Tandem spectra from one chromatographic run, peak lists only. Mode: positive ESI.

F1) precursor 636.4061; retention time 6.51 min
636.405 100
633.444 22
633.324 20
634.440 14
633.385 10
634.327 10
433.304 8
348.189 7
267.158 7
317.174 6

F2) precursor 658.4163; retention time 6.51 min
658.421 100
655.418 53
167.110 34
451.321 30
436.328 25
656.452 24
243.170 23
313.186 23
469.320 23
349.234 21

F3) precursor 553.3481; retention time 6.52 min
551.340 100
553.349 87
551.389 56
550.377 23
319.222 21
341.171 17
211.096 16
312.265 15
261.109 14
487.347 13

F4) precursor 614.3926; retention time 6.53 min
614.393 100
612.355 6
365.144 6
307.210 4
584.351 4
435.325 4
325.205 4
166.098 4
612.411 4
171.117 4

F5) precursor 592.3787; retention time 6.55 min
592.378 100
552.336 22
551.331 19
589.414 15
590.417 15
388.252 7
311.254 7
267.154 5
553.343 5
179.172 5

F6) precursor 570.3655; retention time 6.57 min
570.365 100
568.365 5
527.335 4
229.160 3
133.083 3
567.383 3
568.143 3
383.275 3
327.302 3
353.309 3

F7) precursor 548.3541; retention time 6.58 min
548.353 100
545.342 9
545.408 8
546.347 7
546.387 7
109.110 3
302.203 2
228.113 2
277.173 2
329.020 2

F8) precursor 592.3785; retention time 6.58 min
553.347 100
551.338 81
592.381 81
589.416 67
311.254 52
312.256 39
589.383 38
552.338 37
554.355 31
590.428 30

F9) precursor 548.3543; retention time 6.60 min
548.354 100
546.352 10
545.392 9
545.344 8
546.400 6
355.294 4
531.337 4
249.112 3
369.236 3
545.865 3

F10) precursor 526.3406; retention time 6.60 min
526.340 100
451.316 4
523.362 3
189.088 2
109.102 2
524.353 2
191.172 2
273.103 2
239.180 2
409.260 2

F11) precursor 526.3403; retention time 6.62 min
526.340 100
109.101 4
175.141 3
491.361 3
523.391 3
203.149 3
209.121 3
224.226 3
197.087 3
337.274 3

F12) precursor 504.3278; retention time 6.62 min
504.329 100
501.373 5
293.203 5
233.116 4
502.376 3
461.286 3
502.330 3
263.127 2
369.242 2
454.673 2

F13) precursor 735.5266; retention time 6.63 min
735.524 100
733.466 17
732.461 9
163.072 6
265.127 6
377.822 6
133.063 6
181.102 6
436.158 5
137.135 5

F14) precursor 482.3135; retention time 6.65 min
482.314 100
480.311 3
479.329 3
145.101 2
479.365 2
357.242 2
480.342 2
187.146 2
177.165 2
201.160 2

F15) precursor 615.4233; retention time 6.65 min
615.421 100
318.213 24
335.230 17
613.368 17
325.196 15
303.154 13
319.220 13
289.145 13
546.341 12
319.190 12

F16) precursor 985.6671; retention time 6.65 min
985.664 100
982.634 16
156.097 14
391.282 14
110.072 14
983.555 14
437.236 12
572.638 12
600.399 12
361.906 11

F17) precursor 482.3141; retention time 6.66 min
482.314 100
479.324 5
171.117 3
293.218 3
141.815 2
478.106 2
137.100 2
185.133 2
479.266 2
150.032 2

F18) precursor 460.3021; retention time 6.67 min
460.301 100
442.352 2
458.347 2
205.032 2
457.790 2
118.099 2
273.188 2
135.114 2
311.699 2
133.103 2

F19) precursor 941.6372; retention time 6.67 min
941.630 100
321.254 15
589.365 10
687.454 9
159.115 9
279.189 9
651.425 9
939.581 8
817.416 8
350.739 8

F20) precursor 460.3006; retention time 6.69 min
460.301 100
457.359 6
121.098 5
421.192 3
234.238 3
441.328 3
449.126 3
458.363 3
159.117 3
455.283 3

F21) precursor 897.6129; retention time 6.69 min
897.609 100
895.560 5
271.111 4
155.103 4
133.109 4
682.395 3
427.218 3
147.119 3
291.191 3
825.828 3

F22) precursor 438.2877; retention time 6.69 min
438.287 100
436.282 6
137.134 4
435.332 3
375.274 3
368.254 3
309.663 3
373.264 3
104.070 3
162.141 3

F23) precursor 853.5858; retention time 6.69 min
853.586 100
851.533 2
427.208 2
639.382 2
583.413 2
664.453 2
635.386 2
293.186 1
505.300 1
137.095 1

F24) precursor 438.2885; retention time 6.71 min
438.287 100
177.136 6
279.229 5
107.086 4
123.118 4
124.125 4
163.156 4
110.132 4
137.133 4
435.767 4

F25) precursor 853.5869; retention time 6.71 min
853.585 100
489.319 3
583.293 2
615.428 2
437.226 2
851.542 2
258.202 2
106.071 2
275.236 2
654.394 2

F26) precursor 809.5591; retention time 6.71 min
809.560 100
184.072 3
124.998 2
179.068 2
807.478 2
807.538 1
167.101 1
121.069 1
227.156 1
313.172 1

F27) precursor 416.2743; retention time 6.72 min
416.276 100
414.341 10
219.133 8
413.387 7
203.149 7
323.296 7
413.320 7
119.086 6
413.271 6
166.108 6

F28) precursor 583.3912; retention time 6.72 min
583.390 100
581.329 19
581.393 15
325.190 10
563.358 9
580.422 9
423.125 8
545.848 8
167.124 7
109.102 7

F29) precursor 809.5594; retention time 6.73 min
809.560 100
184.073 4
185.074 1
807.521 1
659.471 1
365.158 1
705.438 1
483.359 1
806.929 1
343.229 1

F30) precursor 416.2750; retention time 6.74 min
416.277 100
365.314 30
413.373 25
413.314 22
98.034 19
273.254 19
321.699 19
413.773 18
177.120 18
325.692 17

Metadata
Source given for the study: Homo sapiens
Acquired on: maXis
Study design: Swab samples were collected from a laptop surface and analysed by LC-MS/MS to profile surface chemistry.
Preparation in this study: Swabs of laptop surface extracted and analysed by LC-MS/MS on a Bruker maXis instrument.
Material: laptop surface swab
Setting: laptop surface
Project: laptop v3
